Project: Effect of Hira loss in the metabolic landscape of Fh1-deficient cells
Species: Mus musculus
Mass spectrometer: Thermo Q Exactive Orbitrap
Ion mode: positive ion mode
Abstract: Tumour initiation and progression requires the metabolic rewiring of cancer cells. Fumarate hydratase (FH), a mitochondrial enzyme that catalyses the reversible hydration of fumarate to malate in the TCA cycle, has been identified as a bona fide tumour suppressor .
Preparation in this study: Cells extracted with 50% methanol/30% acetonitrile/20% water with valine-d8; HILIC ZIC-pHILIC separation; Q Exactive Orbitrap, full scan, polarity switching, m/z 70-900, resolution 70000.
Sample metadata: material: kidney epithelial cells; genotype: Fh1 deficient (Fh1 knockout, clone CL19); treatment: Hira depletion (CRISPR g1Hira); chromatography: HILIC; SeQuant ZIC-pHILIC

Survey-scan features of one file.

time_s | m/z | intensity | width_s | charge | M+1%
12 | 79.021 | 2.1e6 | 15 | - | -
15 | 212.117 | 2.5e5 | 41 | - | -
17 | 79.021 | 2.1e6 | 14 | - | -
17 | 98.983 | 2.7e5 | 4 | - | -
26 | 98.984 | 3.6e5 | 11 | - | -
28 | 212.112 | 2.2e5 | 26 | - | -
31 | 79.021 | 2.0e6 | 8 | - | -
31 | 90.091 | 1.8e6 | 27 | - | -
31 | 88.076 | 1.7e6 | 47 | - | -
35 | 98.983 | 3.9e5 | 9 | - | -
39 | 79.021 | 1.9e6 | 5 | - | -
39 | 339.621 | 2.9e5 | 34 | - | -
39 | 218.102 | 2.1e5 | 61 | - | -
42 | 212.078 | 2.9e5 | 24 | - | -
48 | 446.167 | 6.3e5 | 62 | - | -
49 | 657.254 | 2.5e5 | 59 | - | -
50 | 275.103 | 2.8e5 | 35 | - | -
51 | 98.983 | 2.5e5 | 6 | - | -
52 | 79.021 | 2.2e6 | 21 | - | -
53 | 90.091 | 2.0e6 | 5 | - | -
53 | 88.076 | 1.7e6 | 6 | - | -
55 | 550.708 | 2.1e5 | 6 | - | -
60 | 88.076 | 1.5e6 | 9 | - | -
62 | 212.081 | 5.9e5 | 28 | - | -
64 | 291.101 | 4.2e5 | 11 | - | -
65 | 656.251 | 8.1e5 | 61 | - | -
65 | 447.159 | 3.2e5 | 53 | - | -
66 | 405.199 | 5.2e5 | 64 | - | -
66 | 235.080 | 5.1e5 | 61 | - | -
68 | 88.076 | 2.3e6 | 7 | - | -
68 | 315.158 | 1.3e6 | 42 | 1 | 12
68 | 81.045 | 9.3e5 | 30 | - | -
69 | 212.117 | 2.6e5 | 22 | - | -
69 | 236.073 | 2.6e5 | 53 | - | -
70 | 98.983 | 2.5e5 | 8 | - | -
71 | 486.280 | 2.4e5 | 9 | - | -
71 | 212.075 | 2.0e5 | 12 | - | -
72 | 213.094 | 8.6e5 | 48 | - | -
72 | 414.259 | 4.2e5 | 13 | - | -
72 | 212.112 | 2.9e5 | 21 | - | -
73 | 520.354 | 1.3e6 | 5 | - | -
73 | 336.147 | 3.0e5 | 16 | - | -
73 | 505.221 | 2.8e5 | 11 | - | -
75 | 492.323 | 1.4e6 | 6 | 1 | 33
75 | 838.557 | 1.1e6 | 7 | - | -
75 | 812.542 | 9.0e5 | 8 | 1 | 55
75 | 339.289 | 7.9e5 | 7 | - | -
75 | 876.556 | 7.7e5 | 7 | 1 | 60
75 | 385.273 | 6.9e5 | 7 | - | -
75 | 836.543 | 6.7e5 | 8 | 1 | 50
75 | 810.525 | 6.1e5 | 5 | - | -
75 | 311.257 | 5.9e5 | 6 | - | -
75 | 884.541 | 5.7e5 | 6 | 1 | 53
75 | 627.534 | 4.9e5 | 8 | 1 | 46
75 | 840.570 | 4.6e5 | 5 | - | -
75 | 337.273 | 3.8e5 | 6 | - | -
75 | 422.184 | 3.7e5 | 12 | - | -
75 | 862.556 | 3.7e5 | 5 | - | -
75 | 625.518 | 3.2e5 | 5 | - | -
76 | 762.528 | 1.3e6 | 7 | 1 | 46
76 | 788.543 | 8.4e5 | 7 | 1 | 49
76 | 760.512 | 6.7e5 | 10 | 1 | 64
76 | 814.557 | 6.6e5 | 8 | 1 | 46
76 | 734.495 | 6.0e5 | 8 | 1 | 44
76 | 786.525 | 5.6e5 | 13 | 1 | 50
76 | 610.539 | 4.6e5 | 5 | - | -
76 | 880.585 | 4.5e5 | 7 | - | -
76 | 852.559 | 4.2e5 | 5 | - | -
76 | 658.539 | 3.9e5 | 7 | - | -
76 | 784.511 | 3.2e5 | 7 | - | -
76 | 491.347 | 2.7e5 | 6 | - | -
76 | 656.524 | 2.6e5 | 6 | - | -
76 | 808.513 | 2.4e5 | 5 | - | -
76 | 882.599 | 2.1e5 | 6 | - | -
77 | 618.399 | 1.2e6 | 10 | 1 | 30
77 | 464.373 | 1.1e6 | 12 | - | -
77 | 113.132 | 1.0e6 | 10 | - | -
77 | 680.479 | 9.1e5 | 9 | - | -
77 | 741.478 | 8.9e5 | 8 | 2 | 72
77 | 697.452 | 8.2e5 | 9 | 2 | 92
77 | 449.337 | 7.1e5 | 14 | - | -
77 | 681.482 | 6.9e5 | 5 | - | -
77 | 261.148 | 6.7e5 | 10 | - | -
77 | 878.573 | 6.5e5 | 9 | 1 | 60
77 | 504.320 | 5.5e5 | 6 | - | -
77 | 763.490 | 5.2e5 | 10 | - | -
77 | 785.507 | 5.2e5 | 8 | - | -
77 | 663.452 | 5.1e5 | 7 | - | -
77 | 460.293 | 4.8e5 | 7 | - | -
77 | 460.415 | 4.8e5 | 6 | - | -
77 | 792.553 | 4.7e5 | 7 | 1 | 47
77 | 71.086 | 4.7e5 | 6 | - | -
77 | 854.570 | 4.6e5 | 8 | - | -
77 | 536.503 | 4.5e5 | 5 | - | -
77 | 488.324 | 3.4e5 | 8 | - | -
77 | 698.511 | 2.9e5 | 12 | - | -
77 | 700.571 | 2.7e5 | 7 | - | -
78 | 818.602 | 2.3e6 | 14 | 1 | 60
78 | 722.511 | 2.2e6 | 10 | 1 | 38
78 | 740.521 | 1.7e6 | 12 | 1 | 54
78 | 97.819 | 1.7e6 | 12 | - | -
78 | 84.508 | 1.3e6 | 5 | - | -
78 | 774.541 | 1.1e6 | 9 | - | -
78 | 738.505 | 1.0e6 | 13 | 1 | 53
78 | 675.439 | 1.0e6 | 9 | 2 | 52
78 | 494.347 | 8.2e5 | 14 | 1 | 37
78 | 653.426 | 8.1e5 | 9 | 2 | 68
78 | 502.316 | 7.9e5 | 6 | - | -
78 | 690.506 | 7.8e5 | 14 | - | -
78 | 71.085 | 7.8e5 | 15 | - | -
78 | 776.555 | 7.5e5 | 7 | - | -
78 | 778.572 | 7.1e5 | 10 | - | -
78 | 425.363 | 6.9e5 | 14 | - | -
78 | 611.183 | 6.5e5 | 7 | - | -
78 | 631.413 | 6.5e5 | 9 | 2 | 67
78 | 81.281 | 6.2e5 | 5 | - | -
78 | 808.020 | 6.0e5 | 6 | - | -
78 | 78.279 | 5.8e5 | 6 | - | -
78 | 89.617 | 5.3e5 | 6 | - | -
78 | 644.494 | 5.2e5 | 7 | - | -
78 | 609.400 | 4.9e5 | 9 | - | -
78 | 714.506 | 4.9e5 | 9 | - | -
78 | 856.583 | 4.6e5 | 8 | - | -
78 | 98.070 | 4.4e5 | 8 | - | -
78 | 478.352 | 4.3e5 | 6 | - | -
78 | 726.505 | 4.2e5 | 15 | - | -
78 | 700.489 | 2.0e5 | 6 | - | -
79 | 764.557 | 2.2e6 | 13 | 1 | 45
79 | 167.034 | 1.6e6 | 12 | - | -
79 | 742.536 | 1.4e6 | 15 | 1 | 46
79 | 634.452 | 9.6e5 | 6 | - | -
79 | 89.842 | 7.7e5 | 14 | - | -
79 | 688.490 | 5.1e5 | 12 | - | -
79 | 678.476 | 5.1e5 | 10 | - | -
79 | 413.266 | 5.0e5 | 6 | - | -
79 | 820.582 | 5.0e5 | 9 | - | -
79 | 862.629 | 4.5e5 | 5 | - | -
79 | 89.953 | 4.5e5 | 5 | - | -
79 | 858.598 | 4.5e5 | 9 | - | -
79 | 702.539 | 4.5e5 | 6 | - | -
79 | 86.727 | 4.4e5 | 8 | - | -
79 | 87.062 | 4.3e5 | 6 | - | -
79 | 857.587 | 4.2e5 | 6 | - | -
79 | 807.516 | 3.5e5 | 8 | - | -
79 | 783.608 | 2.6e5 | 7 | - | -
79 | 88.064 | 2.6e5 | 9 | - | -
79 | 614.483 | 2.2e5 | 10 | - | -
80 | 770.567 | 2.3e6 | 16 | 1 | 43
80 | 502.373 | 2.2e6 | 10 | 1 | 35
80 | 798.592 | 2.0e6 | 12 | 1 | 40
80 | 716.522 | 1.9e6 | 13 | 1 | 41
80 | 546.399 | 1.6e6 | 12 | 1 | 30
80 | 796.582 | 1.6e6 | 14 | 1 | 47
80 | 740.558 | 1.4e6 | 16 | 1 | 58
80 | 590.426 | 1.3e6 | 9 | 1 | 39
80 | 87.399 | 1.3e6 | 5 | - | -
80 | 719.466 | 1.2e6 | 8 | 2 | 59
80 | 764.521 | 1.1e6 | 10 | 1 | 59
80 | 794.567 | 1.1e6 | 13 | 1 | 50
80 | 380.337 | 9.9e5 | 14 | - | -
80 | 816.588 | 9.5e5 | 9 | - | -
80 | 482.405 | 8.6e5 | 17 | - | -
80 | 860.615 | 8.6e5 | 10 | - | -
80 | 81.281 | 8.4e5 | 10 | - | -
80 | 688.525 | 7.5e5 | 13 | 1 | 47
80 | 752.520 | 7.1e5 | 16 | - | -
80 | 830.570 | 6.9e5 | 10 | - | -
80 | 556.441 | 6.5e5 | 9 | - | -
80 | 753.525 | 5.8e5 | 7 | - | -
80 | 763.993 | 5.2e5 | 8 | - | -
80 | 815.632 | 5.1e5 | 22 | - | -
80 | 498.400 | 4.9e5 | 10 | - | -
80 | 184.066 | 4.7e5 | 16 | - | -
80 | 570.457 | 4.6e5 | 9 | - | -
80 | 90.065 | 4.4e5 | 8 | - | -
80 | 432.368 | 4.2e5 | 8 | - | -
80 | 465.376 | 4.1e5 | 14 | - | -
80 | 189.891 | 3.9e5 | 6 | - | -
80 | 823.602 | 3.3e5 | 6 | - | -
80 | 85.398 | 3.3e5 | 6 | - | -
80 | 78.503 | 2.6e5 | 5 | - | -
82 | 820.618 | 2.2e6 | 15 | 1 | 49
82 | 81.170 | 1.9e6 | 13 | - | -
82 | 81.505 | 1.9e6 | 15 | - | -
82 | 414.321 | 1.7e6 | 12 | 1 | 28
82 | 84.396 | 1.7e6 | 15 | - | -
82 | 752.556 | 1.6e6 | 15 | 1 | 41
82 | 183.136 | 9.6e5 | 15 | - | -
82 | 676.491 | 9.5e5 | 12 | 1 | 52
82 | 78.279 | 9.1e5 | 12 | - | -
82 | 754.571 | 8.7e5 | 12 | 1 | 29
82 | 86.951 | 8.4e5 | 14 | - | -
82 | 189.640 | 8.3e5 | 16 | - | -
82 | 438.378 | 7.8e5 | 9 | - | -
82 | 468.389 | 7.4e5 | 8 | - | -
82 | 424.363 | 7.3e5 | 10 | - | -
82 | 87.175 | 7.2e5 | 15 | - | -
82 | 694.421 | 7.1e5 | 12 | - | -
82 | 526.431 | 6.9e5 | 9 | - | -
82 | 84.060 | 6.5e5 | 8 | - | -
